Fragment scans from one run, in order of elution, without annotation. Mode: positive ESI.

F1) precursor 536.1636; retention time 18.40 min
m/z|Relative
281.051|100
299.062|64
415.037|54
149.045|46
344.977|16
341.018|16
147.066|15
221.085|14
326.966|12
223.064|11
359.029|11
167.056|5
239.095|4
503.108|3
225.043|3
355.070|3

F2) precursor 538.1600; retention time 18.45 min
m/z|Relative
283.048|100
417.035|90
281.051|84
149.045|74
301.059|63
299.061|52
282.051|39
300.062|27
147.066|24
151.042|20
343.015|20
346.974|18
416.037|16
221.084|16
328.963|15
361.026|15
223.066|13
415.036|13

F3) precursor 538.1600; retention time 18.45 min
m/z|Relative
520.985|100
505.046|43
282.993|12
281.023|9
282.003|5
504.175|4
298.987|3
300.980|2

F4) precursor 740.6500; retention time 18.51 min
m/z|Relative
184.016|100
185.031|25
722.600|15
186.020|9
710.802|8
599.421|6
721.712|2

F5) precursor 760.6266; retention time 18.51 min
m/z|Relative
577.562|100
701.555|40
146.982|12
184.073|11
537.571|3
760.630|3
555.581|2
185.077|2

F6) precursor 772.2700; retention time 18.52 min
m/z|Relative
184.003|100
184.967|17
712.427|14
713.400|7
388.170|3
647.550|2

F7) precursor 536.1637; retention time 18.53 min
m/z|Relative
281.051|100
299.062|66
415.037|52
149.045|48
341.018|16
147.066|15
344.976|15
221.084|13
326.966|12
223.064|11
359.028|10
167.056|6
239.095|4
225.043|3
503.108|3
355.070|3

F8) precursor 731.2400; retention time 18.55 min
m/z|Relative
184.073|100
237.079|25
185.077|12
238.080|12

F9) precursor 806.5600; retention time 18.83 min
m/z|Relative
623.492|100
184.073|91
747.485|59
622.489|49
806.561|32
146.982|30
746.481|16
621.483|12
601.512|12
600.507|6
314.276|2
189.822|2

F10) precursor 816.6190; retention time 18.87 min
m/z|Relative
758.523|100
675.530|33
631.543|13
757.442|4
799.507|3
184.119|2

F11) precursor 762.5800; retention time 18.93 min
m/z|Relative
184.073|100
186.078|45
185.077|45
187.081|10
125.000|4

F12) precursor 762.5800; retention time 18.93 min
m/z|Relative
184.028|100
186.006|62
185.013|59
186.996|14
188.052|2

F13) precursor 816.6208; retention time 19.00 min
m/z|Relative
758.532|100
631.543|32
757.646|11
675.548|8
632.218|5
799.427|4
526.349|4
183.997|3
576.390|3

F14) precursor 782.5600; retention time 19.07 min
m/z|Relative
184.073|100
598.488|33
146.982|28
722.481|23
599.492|16
723.485|13
782.560|12
576.507|11
577.510|6
597.485|5
147.985|2

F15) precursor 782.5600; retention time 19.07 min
m/z|Relative
722.472|100
723.404|38
598.488|19
184.012|18
721.634|13
599.469|6
597.500|4

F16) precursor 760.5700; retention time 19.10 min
m/z|Relative
184.010|100
184.993|29
185.971|13

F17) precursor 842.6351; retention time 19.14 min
m/z|Relative
784.577|100
783.512|44
657.574|10
659.490|7
656.732|3
184.109|2
782.597|2
502.484|2

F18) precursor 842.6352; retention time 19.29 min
m/z|Relative
784.478|100
783.416|87
659.419|22
657.530|17
810.466|10
526.226|6
782.414|5
824.681|4
806.422|4
184.042|3
572.423|3
808.159|3
656.658|2
776.404|2
781.507|2
780.601|2

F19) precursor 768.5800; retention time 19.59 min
m/z|Relative
184.014|100
184.991|22
709.403|11
527.294|7
185.994|5
528.279|3
526.268|3
481.364|3
585.549|2

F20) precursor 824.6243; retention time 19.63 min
m/z|Relative
184.073|100
185.077|14
198.087|13
528.361|8
765.469|7
314.058|7
162.956|7
730.012|6
674.696|6
371.387|6
192.145|6
218.035|6
121.124|6
704.102|6
97.134|6
816.621|6
273.894|5
108.034|5

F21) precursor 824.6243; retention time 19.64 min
m/z|Relative
765.446|100
766.562|42
544.334|35
792.637|16
184.008|10
764.555|9
641.446|9
806.582|5
462.247|4
683.075|4
528.204|4
689.307|3
780.936|3
570.345|3
612.578|3
679.650|3
807.519|2
788.561|2

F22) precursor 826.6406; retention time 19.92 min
m/z|Relative
767.515|100
768.611|97
766.696|37
791.372|32
184.114|26
808.683|23
603.635|23
808.019|23
464.426|18
463.329|17
641.447|16
702.483|15
462.246|15
796.680|14
794.128|13
534.299|13
792.468|11
809.539|11

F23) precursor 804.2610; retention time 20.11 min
m/z|Relative
755.142|100
237.034|25
754.190|12
533.077|4
311.060|3

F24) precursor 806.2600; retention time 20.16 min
m/z|Relative
237.079|100
238.080|28
239.076|27
184.073|8
311.097|6
623.500|5
163.060|3
223.064|3
313.094|3
146.982|2

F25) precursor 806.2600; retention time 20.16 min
m/z|Relative
757.100|100
747.403|16
236.977|15
756.175|10
239.009|5
237.986|5
623.466|3
535.103|2

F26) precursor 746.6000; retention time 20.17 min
m/z|Relative
183.998|100
703.352|62
184.996|26
605.432|9
185.997|8
386.262|5
623.567|5
481.128|2

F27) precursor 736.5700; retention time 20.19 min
m/z|Relative
184.073|100
185.077|25
186.078|10
125.000|3

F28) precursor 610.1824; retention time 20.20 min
m/z|Relative
355.070|100
221.084|31
281.051|21
285.010|20
400.984|15
149.045|14
299.062|13
266.999|11
415.037|11
239.095|9
147.066|5
418.995|4
344.977|3
326.965|3
489.056|2

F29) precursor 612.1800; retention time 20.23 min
m/z|Relative
357.067|100
355.069|62
356.070|42
221.084|39
149.045|23
281.051|20
402.982|18
285.009|17
287.006|15
283.048|13
417.034|13
223.080|13
299.061|11
222.085|11
239.095|10
301.058|10
266.999|10
286.009|8

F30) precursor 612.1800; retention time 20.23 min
m/z|Relative
356.994|100
354.997|56
356.017|38
578.928|8
373.009|5
221.056|5
281.044|4
283.075|4
595.061|3
371.036|3
223.068|2

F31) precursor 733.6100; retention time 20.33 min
m/z|Relative
184.073|100
185.077|26
186.077|11
125.000|2

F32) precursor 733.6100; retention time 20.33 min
m/z|Relative
183.990|100
184.994|33
715.489|18
185.985|11
609.553|3
587.448|3

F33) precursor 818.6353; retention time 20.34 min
m/z|Relative
760.664|100
759.506|52
184.063|16
786.538|11
758.575|8
677.693|8
506.173|3
635.434|3
500.452|2
634.769|2
502.365|2
690.273|2
676.995|2

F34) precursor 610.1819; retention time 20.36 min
m/z|Relative
355.070|100
221.084|41
285.009|35
281.051|27
400.984|22
149.045|21
299.061|19
266.999|19
239.095|12
415.037|10
147.065|7
344.976|6
418.994|6
326.966|4
225.042|2
167.055|2
489.055|2

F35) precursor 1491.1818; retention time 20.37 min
m/z|Relative
944.560|100
943.527|87
760.553|87
761.511|71
731.555|58
732.526|46
774.538|11
775.602|7
730.665|4
746.602|3
745.465|3
713.521|3
1433.027|3
864.641|2

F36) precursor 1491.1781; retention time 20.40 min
m/z|Relative
943.519|100
760.496|86
731.516|57
774.646|8
745.616|4
1432.038|3
713.560|2

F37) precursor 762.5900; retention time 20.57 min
m/z|Relative
183.998|100
185.024|30
185.993|10
378.322|3

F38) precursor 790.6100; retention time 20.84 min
m/z|Relative
184.073|100
185.077|43
186.077|41
187.081|8
125.000|4

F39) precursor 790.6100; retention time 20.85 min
m/z|Relative
183.960|100
184.973|43
185.968|33
186.959|9

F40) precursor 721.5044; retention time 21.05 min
m/z|Relative
184.071|100
721.510|82
597.571|64
703.639|28
704.575|20
685.651|19
443.159|18
662.520|16
190.139|16
665.634|15
580.483|14
632.581|12
434.288|11
467.388|10
399.245|9
622.612|9
647.571|8
249.045|8

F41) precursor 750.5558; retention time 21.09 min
m/z|Relative
184.073|100
185.077|21
146.982|15
626.518|8
186.077|7
387.290|5
361.273|5
604.536|4
125.000|2
390.275|2

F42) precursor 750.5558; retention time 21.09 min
m/z|Relative
626.515|100
183.945|67
390.168|52
625.435|50
364.144|25
707.408|19
732.514|11
387.281|10
392.223|10
361.190|10
663.389|9
184.968|9
609.428|7
706.371|5
604.492|5
185.925|3
627.515|3
652.529|2

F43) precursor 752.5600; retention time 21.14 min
m/z|Relative
611.479|100
390.238|30
364.225|19
363.251|10
389.292|9
734.484|6

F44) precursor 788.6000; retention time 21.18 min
m/z|Relative
183.983|100
184.987|20
504.089|6
186.004|5
745.491|2

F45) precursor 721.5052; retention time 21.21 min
m/z|Relative
184.073|100
185.077|29
186.078|15
125.000|3

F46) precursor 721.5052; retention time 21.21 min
m/z|Relative
184.006|100
185.015|35
185.988|16
597.589|7
703.413|6
575.438|5
661.230|5
480.452|4
481.402|4
479.433|4
702.548|3
482.384|3
596.553|3
478.045|3

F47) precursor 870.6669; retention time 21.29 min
m/z|Relative
184.073|100
125.000|5
124.024|5
598.603|5
147.876|5
313.691|5
748.106|4
142.870|4
427.865|4
489.813|4
599.639|4
643.804|4
749.593|4
109.122|4
564.607|4
233.150|4

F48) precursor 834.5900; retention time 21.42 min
m/z|Relative
651.532|100
775.525|51
146.982|45
834.598|29
629.550|26
491.253|3
184.073|2

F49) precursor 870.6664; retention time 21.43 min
m/z|Relative
812.587|100
811.606|15
685.647|11
687.798|6
824.702|4
490.320|3
810.777|3
852.859|2
853.591|2

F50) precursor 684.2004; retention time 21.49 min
m/z|Relative
341.017|100
359.028|68
355.070|59
221.084|46
149.045|32
429.088|29
225.043|27
281.051|19
285.010|18
400.984|17
239.095|14
299.061|13
266.999|11
207.032|10
147.066|9
475.003|7
223.064|7
418.995|4

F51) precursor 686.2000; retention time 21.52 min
m/z|Relative
343.015|100
341.017|99
221.084|76
361.026|76
357.067|74
431.086|62
149.045|61
359.028|59
355.069|58
342.018|48
360.029|40
225.043|39
356.070|38
429.088|26
223.079|23
402.982|22
285.009|22
281.051|22

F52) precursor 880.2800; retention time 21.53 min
m/z|Relative
237.079|100
238.080|23
239.076|22
311.097|5
223.064|4
163.060|4
207.068|2
312.099|2

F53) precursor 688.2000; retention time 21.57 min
m/z|Relative
343.015|100
361.026|66
357.067|65
345.013|42
221.084|40
149.045|39
344.016|37
223.080|35
431.086|32
341.017|31
342.017|31
363.023|30
433.084|29
359.061|28
362.025|27
358.069|26
360.029|25
225.043|22

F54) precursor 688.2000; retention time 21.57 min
m/z|Relative
431.026|100
433.004|97
432.032|58
430.061|25
357.010|24
429.035|17
359.081|17
342.928|14
358.001|10
356.098|8
344.000|8
344.988|7
355.073|7
341.973|6
341.025|6
360.906|3
669.550|3
447.029|3

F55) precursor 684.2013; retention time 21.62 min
m/z|Relative
341.017|100
359.028|71
355.070|69
221.084|47
429.088|43
149.045|28
225.043|28
281.051|18
400.984|18
285.009|16
239.095|14
299.061|10
207.032|9
266.999|9
147.065|9
475.003|8
223.064|8
418.996|5

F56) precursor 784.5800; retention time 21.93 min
m/z|Relative
184.033|100
725.517|45
726.500|26
767.664|19
601.528|6
602.531|4

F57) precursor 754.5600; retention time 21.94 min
m/z|Relative
393.307|100
613.548|74
392.306|67
394.302|56
736.565|27
362.306|25
363.281|17
361.297|13
695.569|4
390.277|2
294.314|2

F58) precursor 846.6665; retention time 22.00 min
m/z|Relative
788.590|100
661.601|22
787.616|18
814.573|6

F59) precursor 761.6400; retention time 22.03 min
m/z|Relative
184.024|100
185.026|30
743.702|20
186.013|11

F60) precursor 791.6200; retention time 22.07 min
m/z|Relative
184.073|100
185.077|30
186.078|18
125.000|4
187.081|2

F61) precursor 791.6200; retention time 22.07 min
m/z|Relative
184.043|100
185.020|31
186.020|15
762.097|8

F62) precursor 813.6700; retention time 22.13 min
m/z|Relative
184.018|100
185.040|23
753.540|23
794.669|14
795.677|13
754.532|5
186.109|4
752.576|4
629.550|4

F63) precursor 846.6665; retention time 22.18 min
m/z|Relative
661.601|100
788.495|96
787.472|87
816.236|15
183.972|10
807.581|9
817.034|8
786.458|7
663.393|6
814.396|6
833.778|5
828.431|4
530.493|3
829.436|3
705.250|3
755.627|3
781.553|2
693.694|2

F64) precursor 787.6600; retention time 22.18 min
m/z|Relative
184.001|100
185.033|29
769.572|23
186.028|8

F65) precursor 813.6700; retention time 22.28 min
m/z|Relative
184.049|100
185.036|23
795.678|17
794.722|8
186.141|7
753.754|2

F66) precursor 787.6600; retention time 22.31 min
m/z|Relative
184.005|100
185.019|22
769.594|20
186.022|8
768.693|3

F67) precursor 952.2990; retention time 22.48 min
m/z|Relative
903.151|100
237.000|20
902.241|14
681.086|9
607.121|4
311.033|3

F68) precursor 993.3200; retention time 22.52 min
m/z|Relative
976.733|100
975.698|96
974.823|84
957.367|62
857.649|41
907.701|34
807.708|27
933.817|26
809.448|26
879.713|23
908.712|21
836.612|20
313.151|20
834.557|19
951.286|18
816.609|17
860.780|16
803.898|16

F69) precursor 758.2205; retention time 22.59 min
m/z|Relative
281.051|100
341.017|72
299.061|64
149.045|62
415.037|55
359.028|49
221.084|48
355.070|42
225.043|27
147.066|20
344.976|17
239.095|15
429.088|14
326.966|14
285.010|12
207.032|10
184.073|9
475.003|8

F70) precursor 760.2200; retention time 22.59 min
m/z|Relative
184.073|100
281.051|85
149.045|77
299.061|56
341.017|53
221.084|52
417.034|44
283.048|43
343.015|41
415.036|34
282.051|34
359.028|33
361.026|31
301.059|30
355.070|29
357.067|27
342.018|26
225.043|26

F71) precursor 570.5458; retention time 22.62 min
m/z|Relative
272.288|100
225.163|49
299.241|46
254.282|27
328.330|19
134.989|12
496.477|8
123.057|7
149.090|5
137.106|5
553.469|5
172.201|5
207.237|4
151.113|4
121.060|4
158.142|4
163.150|3
125.015|3

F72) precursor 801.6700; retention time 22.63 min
m/z|Relative
184.013|100
783.693|24
185.069|21
782.568|7
186.009|6
759.496|6

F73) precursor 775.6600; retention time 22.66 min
m/z|Relative
184.004|100
184.993|29
757.589|16
185.974|10
651.551|5
756.625|4
650.542|3

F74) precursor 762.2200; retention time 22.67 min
m/z|Relative
184.073|100
638.584|33
294.316|22
149.045|13
283.048|11
343.015|9
301.059|9
281.051|8
361.026|8
417.033|8
282.052|7
299.062|6
221.084|6
357.068|6
151.042|5
185.077|5
342.017|4
146.982|4

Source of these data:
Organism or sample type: Homo sapiens
Instrument: LTQ Velos ETD
Sample: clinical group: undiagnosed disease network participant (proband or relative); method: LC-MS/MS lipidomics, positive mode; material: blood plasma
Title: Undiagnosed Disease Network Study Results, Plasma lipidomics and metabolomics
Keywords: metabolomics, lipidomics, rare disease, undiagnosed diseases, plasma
